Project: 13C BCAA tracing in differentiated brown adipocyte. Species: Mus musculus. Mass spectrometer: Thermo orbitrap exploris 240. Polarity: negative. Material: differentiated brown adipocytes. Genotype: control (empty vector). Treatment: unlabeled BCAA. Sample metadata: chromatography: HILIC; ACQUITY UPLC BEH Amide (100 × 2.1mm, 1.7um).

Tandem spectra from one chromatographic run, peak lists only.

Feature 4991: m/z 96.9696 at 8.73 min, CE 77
mass	Int.
78.9591	100
79.9573	4
96.9696	43

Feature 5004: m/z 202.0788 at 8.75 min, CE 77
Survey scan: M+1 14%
mass	Int.
48.8080	22
51.8876	18
56.3767	18
59.0138	100
64.3886	15
68.6168	18
81.7545	16
108.3227	15
110.1747	18
192.4084	18

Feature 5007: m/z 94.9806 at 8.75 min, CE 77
mass	Int.
76.9701	100
94.9806	70

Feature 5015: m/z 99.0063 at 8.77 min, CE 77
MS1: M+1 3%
mass	Int.
59.0138	100

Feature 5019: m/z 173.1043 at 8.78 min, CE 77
mass	Int.
76.9701	23
131.0827	24
154.9474	100

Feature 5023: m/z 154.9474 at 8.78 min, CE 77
mass	Int.
59.0139	47
76.9701	20
78.9590	5
94.9806	2
154.9474	100

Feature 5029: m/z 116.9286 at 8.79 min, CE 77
mass	Int.
59.0139	8
73.0296	3
99.9258	32
116.9287	100

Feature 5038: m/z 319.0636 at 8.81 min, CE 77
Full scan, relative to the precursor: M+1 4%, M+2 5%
mass	Int.
76.9700	5
145.0983	100
154.9474	27
172.9579	20

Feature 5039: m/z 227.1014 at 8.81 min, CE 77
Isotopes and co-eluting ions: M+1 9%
mass	Int.
59.0139	8
145.0983	100

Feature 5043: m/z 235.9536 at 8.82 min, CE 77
mass	Int.
59.0138	3
61.9883	100
121.0407	4

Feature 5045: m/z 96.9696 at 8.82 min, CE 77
mass	Int.
78.9591	100
79.9574	4
96.9696	46

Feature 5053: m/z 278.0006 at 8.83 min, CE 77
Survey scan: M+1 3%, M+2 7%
mass	Int.
61.9883	100
78.9592	6

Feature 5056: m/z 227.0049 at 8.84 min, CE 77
mass	Int.
59.0139	11
145.0983	100

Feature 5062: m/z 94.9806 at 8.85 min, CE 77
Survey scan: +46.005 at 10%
mass	Int.
76.9701	100
94.9806	74

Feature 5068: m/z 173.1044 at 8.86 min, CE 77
mass	Int.
76.9701	24
131.0827	10
154.9475	100

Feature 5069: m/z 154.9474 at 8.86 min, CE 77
mass	Int.
59.0139	47
76.9701	24
78.9591	4
94.9806	2
154.9475	100

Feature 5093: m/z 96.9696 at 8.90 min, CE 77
mass	Int.
78.9591	100
79.9574	5
96.9696	46

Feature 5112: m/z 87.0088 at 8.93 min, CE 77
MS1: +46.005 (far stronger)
mass	Int.
41.9986	11
87.0088	100

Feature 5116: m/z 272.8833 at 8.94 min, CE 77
mass	Int.
99.9258	36
116.9286	100
254.8726	5
272.8835	15

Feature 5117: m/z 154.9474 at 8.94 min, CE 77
mass	Int.
59.0139	45
76.9701	23
78.9591	3
94.9807	3
154.9475	100

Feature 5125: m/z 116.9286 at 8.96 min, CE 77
mass	Int.
59.0139	7
73.0296	2
99.9258	30
116.9287	100

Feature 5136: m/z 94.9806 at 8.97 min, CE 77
mass	Int.
59.9673	3
75.9622	4
76.9700	100
94.9806	63

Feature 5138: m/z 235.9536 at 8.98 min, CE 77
mass	Int.
61.9884	100

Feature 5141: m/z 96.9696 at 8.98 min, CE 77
mass	Int.
78.9591	100
79.9576	4
96.9697	42

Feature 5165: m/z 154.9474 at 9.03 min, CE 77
mass	Int.
59.0139	49
76.9701	26
78.9590	4
94.9807	2
154.9475	100

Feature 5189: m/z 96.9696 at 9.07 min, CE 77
mass	Int.
78.9590	100
79.9574	6
96.9696	45

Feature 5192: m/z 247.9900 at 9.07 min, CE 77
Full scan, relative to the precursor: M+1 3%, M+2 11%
mass	Int.
55.0028	5
61.9883	100
112.9378	5
220.8357	6

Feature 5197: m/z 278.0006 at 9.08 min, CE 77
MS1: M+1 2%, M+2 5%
mass	Int.
61.9884	100
78.9592	7

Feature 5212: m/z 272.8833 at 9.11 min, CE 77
mass	Int.
99.9258	36
116.9286	100
177.9030	3
254.8725	4
272.8834	16

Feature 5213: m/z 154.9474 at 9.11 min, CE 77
mass	Int.
59.0139	51
76.9701	23
78.9591	3
94.9807	2
154.9475	100

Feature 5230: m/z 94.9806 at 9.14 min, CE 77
mass	Int.
76.9701	100
94.9806	78

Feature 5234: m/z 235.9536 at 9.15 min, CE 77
mass	Int.
61.9884	100

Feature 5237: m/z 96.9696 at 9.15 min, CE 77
mass	Int.
78.9591	100
79.9574	8
96.9696	44

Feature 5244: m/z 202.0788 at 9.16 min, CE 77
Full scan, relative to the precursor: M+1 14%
mass	Int.
58.9887	9
59.0138	100
91.0809	11
114.9406	9
166.9179	10
179.0663	9

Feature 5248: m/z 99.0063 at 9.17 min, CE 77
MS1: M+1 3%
mass	Int.
59.0139	100
99.0091	4

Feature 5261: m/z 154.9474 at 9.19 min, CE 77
mass	Int.
59.0139	48
76.9701	23
78.9591	2
94.9807	2
154.9475	100

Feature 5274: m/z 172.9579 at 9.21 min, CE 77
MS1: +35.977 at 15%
mass	Int.
76.9701	24
154.9474	100
172.9579	10

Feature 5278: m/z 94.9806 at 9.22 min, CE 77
mass	Int.
59.9674	3
76.9701	100
94.9806	82

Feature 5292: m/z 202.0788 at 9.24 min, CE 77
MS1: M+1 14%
mass	Int.
51.9742	12
58.0117	13
59.0139	100
88.0958	12
97.8811	14
137.9409	31
159.0335	15
179.8365	14

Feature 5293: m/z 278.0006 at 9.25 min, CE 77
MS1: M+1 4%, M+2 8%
mass	Int.
61.9883	100
78.9590	7

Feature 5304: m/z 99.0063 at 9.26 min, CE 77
mass	Int.
55.0191	4
59.0138	100
99.0095	3

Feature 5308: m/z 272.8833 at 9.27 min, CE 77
mass	Int.
99.9258	37
116.9286	100
254.8724	4
272.8833	14

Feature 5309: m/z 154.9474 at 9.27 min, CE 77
mass	Int.
59.0138	51
76.9700	24
78.9592	3
94.9806	2
154.9474	100

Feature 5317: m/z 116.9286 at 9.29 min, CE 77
mass	Int.
59.0139	5
73.0295	1
99.9258	32
100.9259	1
116.9286	100

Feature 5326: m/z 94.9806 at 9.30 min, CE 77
mass	Int.
76.9701	100
94.9806	67

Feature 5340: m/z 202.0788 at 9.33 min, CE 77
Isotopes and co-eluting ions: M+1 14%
mass	Int.
49.0263	14
59.0139	100
71.7004	14
75.2768	13
96.7924	14
119.3181	14
137.9405	19
162.3666	13
175.6694	13
177.6726	14

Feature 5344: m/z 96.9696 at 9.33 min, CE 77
mass	Int.
78.9590	100
79.9574	6
96.9696	46

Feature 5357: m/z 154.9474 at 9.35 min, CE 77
mass	Int.
59.0138	49
76.9701	25
78.9591	3
94.9806	2
154.9474	100

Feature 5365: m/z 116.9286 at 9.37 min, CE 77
mass	Int.
59.0139	5
73.0295	2
99.9258	29
116.9287	100

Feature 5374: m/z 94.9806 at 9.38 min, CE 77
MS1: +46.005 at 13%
mass	Int.
76.9701	100
94.9806	67

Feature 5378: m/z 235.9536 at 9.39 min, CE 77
mass	Int.
61.9884	100

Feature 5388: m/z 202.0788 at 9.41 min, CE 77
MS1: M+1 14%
mass	Int.
51.0399	11
59.0138	100
95.8702	13
137.9407	29
165.0681	13
167.1225	10
173.1360	12

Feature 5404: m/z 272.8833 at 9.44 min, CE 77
mass	Int.
99.9258	35
116.9286	100
254.8722	4
272.8834	15

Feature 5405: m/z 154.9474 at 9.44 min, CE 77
mass	Int.
59.0139	46
76.9701	26
78.9589	3
94.9807	2
154.9474	100

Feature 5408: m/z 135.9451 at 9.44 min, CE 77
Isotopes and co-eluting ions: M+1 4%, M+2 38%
mass	Int.
108.0455	26
109.9421	100
135.9452	87

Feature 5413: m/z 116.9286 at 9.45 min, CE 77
mass	Int.
59.0138	6
73.0294	2
99.9258	31
116.9286	100

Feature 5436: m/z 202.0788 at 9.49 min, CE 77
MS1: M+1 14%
mass	Int.
47.0037	13
57.0072	14
59.0139	100
115.0167	13
120.0989	13
137.9409	33
147.0626	16

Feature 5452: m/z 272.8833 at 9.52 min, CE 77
mass	Int.
99.9258	36
116.9286	100
254.8721	3
272.8833	16

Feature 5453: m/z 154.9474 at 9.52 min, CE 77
mass	Int.
59.0139	46
76.9701	26
78.9590	3
94.9807	2
154.9475	100

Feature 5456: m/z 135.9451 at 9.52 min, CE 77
mass	Int.
108.0456	25
109.9421	100
135.9452	81

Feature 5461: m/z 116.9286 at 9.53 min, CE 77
mass	Int.
59.0139	6
73.0296	2
99.9258	30
116.9286	100

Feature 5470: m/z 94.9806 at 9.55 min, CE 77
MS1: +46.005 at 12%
mass	Int.
76.9701	100
94.9807	70

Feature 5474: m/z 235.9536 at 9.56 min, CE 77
mass	Int.
61.9884	100
121.0407	3

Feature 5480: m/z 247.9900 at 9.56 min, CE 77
mass	Int.
61.9884	100
92.0301	5
144.9615	5
151.1989	4
194.0266	5
207.2050	5

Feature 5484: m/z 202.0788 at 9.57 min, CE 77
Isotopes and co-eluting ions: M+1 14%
mass	Int.
47.0555	12
59.0138	100
65.9351	12
90.0073	12
96.9597	14
128.0921	15
137.9408	23
166.0795	12

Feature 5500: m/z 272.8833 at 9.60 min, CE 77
mass	Int.
99.9258	36
116.9285	100
254.8718	4
272.8832	16

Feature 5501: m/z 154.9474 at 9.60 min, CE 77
mass	Int.
59.0138	47
76.9701	25
78.9590	2
94.9807	2
154.9474	100

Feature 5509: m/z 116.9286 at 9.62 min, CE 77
mass	Int.
59.0139	7
73.0295	2
99.9258	30
116.9287	100

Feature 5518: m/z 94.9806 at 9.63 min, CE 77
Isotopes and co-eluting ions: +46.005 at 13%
mass	Int.
75.9622	4
76.9701	100
94.9806	75

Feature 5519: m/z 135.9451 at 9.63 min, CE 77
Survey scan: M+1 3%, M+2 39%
mass	Int.
92.0507	3
108.0456	30
109.9421	100
135.9452	81

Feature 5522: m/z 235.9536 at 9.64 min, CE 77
mass	Int.
61.9884	100

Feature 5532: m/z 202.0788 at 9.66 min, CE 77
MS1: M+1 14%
mass	Int.
59.0139	100
61.9883	14
137.9409	14
185.2255	12

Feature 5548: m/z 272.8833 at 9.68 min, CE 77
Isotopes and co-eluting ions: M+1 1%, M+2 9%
mass	Int.
99.9257	36
116.9285	100
254.8722	4
272.8831	16

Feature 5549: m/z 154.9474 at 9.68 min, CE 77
mass	Int.
59.0138	47
76.9700	22
78.9591	2
94.9806	2
154.9474	100

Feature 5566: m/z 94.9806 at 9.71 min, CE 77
mass	Int.
75.9622	4
76.9701	100
94.9807	77

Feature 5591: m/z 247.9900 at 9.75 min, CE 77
mass	Int.
59.0139	5
61.9883	100
83.9286	5
90.8773	5
113.0554	5
146.0788	5
234.2045	4
240.2055	5

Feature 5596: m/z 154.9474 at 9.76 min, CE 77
mass	Int.
59.0139	47
76.9701	25
78.9591	2
94.9807	3
154.9475	100

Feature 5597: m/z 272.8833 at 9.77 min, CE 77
mass	Int.
99.9258	37
116.9286	100
254.8719	4
272.8833	16

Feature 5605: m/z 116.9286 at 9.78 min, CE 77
mass	Int.
59.0139	8
73.0295	3
99.9258	30
116.9287	100

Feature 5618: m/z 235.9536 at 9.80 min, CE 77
mass	Int.
61.9884	100

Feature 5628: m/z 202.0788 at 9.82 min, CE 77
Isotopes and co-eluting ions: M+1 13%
mass	Int.
59.0139	100
135.9454	12
137.9410	21
174.9927	11

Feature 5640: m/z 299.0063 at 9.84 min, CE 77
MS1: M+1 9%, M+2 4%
mass	Int.
59.0138	81
61.9884	14
78.9590	20
154.9476	5
158.9268	3
174.9927	34
217.0030	100
226.9512	6
244.9620	5

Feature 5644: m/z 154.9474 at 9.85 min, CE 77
mass	Int.
59.0139	47
76.9701	22
78.9590	2
94.9807	2
154.9475	100

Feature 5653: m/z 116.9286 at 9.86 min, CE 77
mass	Int.
59.0139	8
73.0296	2
99.9258	31
116.9287	100

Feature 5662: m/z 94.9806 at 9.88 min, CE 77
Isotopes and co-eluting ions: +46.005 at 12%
mass	Int.
75.9621	3
76.9701	100
94.9806	79

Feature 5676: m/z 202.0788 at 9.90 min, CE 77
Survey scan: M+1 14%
mass	Int.
48.1830	16
52.5061	19
55.5990	19
59.0138	100
67.3678	19
77.8627	17
87.1716	16
135.2384	19
137.9411	43

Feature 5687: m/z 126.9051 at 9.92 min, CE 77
mass	Int.
41.9985	5
44.9982	8
59.0138	6
126.9052	100

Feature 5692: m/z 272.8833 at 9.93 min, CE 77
mass	Int.
99.9259	37
116.9287	100
254.8724	4
272.8835	16

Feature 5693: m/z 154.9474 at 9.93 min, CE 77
mass	Int.
59.0139	50
76.9701	22
78.9592	5
94.9806	2
154.9476	100

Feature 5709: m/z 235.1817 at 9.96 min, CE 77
mass	Int.
61.9884	100
78.9590	20
121.0408	19
154.9475	3
156.9443	10
179.1189	4
216.9112	17
235.1816	83

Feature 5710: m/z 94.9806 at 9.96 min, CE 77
mass	Int.
76.9700	100
94.9806	73

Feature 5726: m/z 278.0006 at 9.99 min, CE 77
mass	Int.
59.0480	3
61.9884	100
78.9352	3
78.9591	5
93.0528	3
177.9290	4
196.9927	3
198.0019	3
259.9210	9
263.7875	4

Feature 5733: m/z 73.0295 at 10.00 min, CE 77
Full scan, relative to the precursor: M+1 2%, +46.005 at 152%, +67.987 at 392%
mass	Int.
44.9981	2
73.0295	100

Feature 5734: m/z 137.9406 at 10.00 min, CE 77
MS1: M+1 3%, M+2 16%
mass	Int.
111.9375	100
137.9406	69

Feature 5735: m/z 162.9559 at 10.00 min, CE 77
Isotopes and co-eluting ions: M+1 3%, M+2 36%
mass	Int.
109.9421	24
118.9926	58
135.9452	100

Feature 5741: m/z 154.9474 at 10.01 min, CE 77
mass	Int.
59.0139	56
76.9701	25
78.9591	13
94.9806	3
96.9697	2
154.9475	100

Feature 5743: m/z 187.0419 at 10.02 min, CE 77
mass	Int.
57.0666	4
111.9377	9
116.8355	4
134.9842	4
137.9406	100
153.9126	4

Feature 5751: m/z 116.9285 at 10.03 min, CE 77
mass	Int.
59.0139	8
73.0295	3
99.9258	31
116.9287	100

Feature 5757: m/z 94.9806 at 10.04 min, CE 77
mass	Int.
75.9622	4
76.9701	100
94.9806	73

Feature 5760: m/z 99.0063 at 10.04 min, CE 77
mass	Int.
59.0138	100
99.0090	3
